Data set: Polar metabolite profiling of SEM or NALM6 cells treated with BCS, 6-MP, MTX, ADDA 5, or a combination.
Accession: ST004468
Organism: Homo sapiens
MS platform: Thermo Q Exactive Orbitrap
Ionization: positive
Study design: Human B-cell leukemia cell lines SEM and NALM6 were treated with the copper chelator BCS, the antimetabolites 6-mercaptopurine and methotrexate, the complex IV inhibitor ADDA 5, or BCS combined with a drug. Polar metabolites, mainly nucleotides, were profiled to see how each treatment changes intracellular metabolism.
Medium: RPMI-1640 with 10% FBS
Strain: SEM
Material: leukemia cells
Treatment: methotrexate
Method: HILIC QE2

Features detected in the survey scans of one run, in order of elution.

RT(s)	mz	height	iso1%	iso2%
177	190.061	2.4e5	-	-
177	125.093	2.2e5	-	-
177	525.100	2.1e5	-	-
177	450.096	1.9e5	-	-
179	124.051	1.3e6	-	-
179	99.068	6.1e5	-	-
179	166.050	5.1e5	-	-
179	166.089	5.0e5	-	-
179	122.060	2.4e5	-	-
179	151.062	2.2e5	-	-
179	150.027	2.2e5	-	-
179	155.045	2.1e5	-	-
179	112.063	2.1e5	-	-
179	168.102	2.1e5	-	-
179	207.088	2.0e5	-	-
179	180.066	1.6e5	-	-
180	158.096	3.4e5	-	-
180	124.123	2.6e5	-	-
182	165.066	1.6e6	-	-
182	212.055	1.4e6	-	-
182	417.020	1.0e6	-	-
182	194.093	6.2e5	-	-
182	196.061	5.7e5	-	-
182	211.071	5.2e5	-	-
182	166.104	5.1e5	-	-
182	128.051	4.9e5	-	-
182	371.108	4.8e5	-	-
182	341.043	4.7e5	-	-
182	219.098	3.6e5	-	-
182	252.098	3.1e5	-	-
182	288.071	2.9e5	-	-
182	192.077	2.7e5	-	-
182	219.124	2.7e5	-	-
182	181.061	2.3e5	-	-
182	118.065	2.2e5	-	-
182	239.086	2.0e5	-	-
182	329.098	1.8e5	-	-
182	198.088	1.8e5	-	-
183	150.103	1.1e6	-	-
183	194.140	8.5e5	-	-
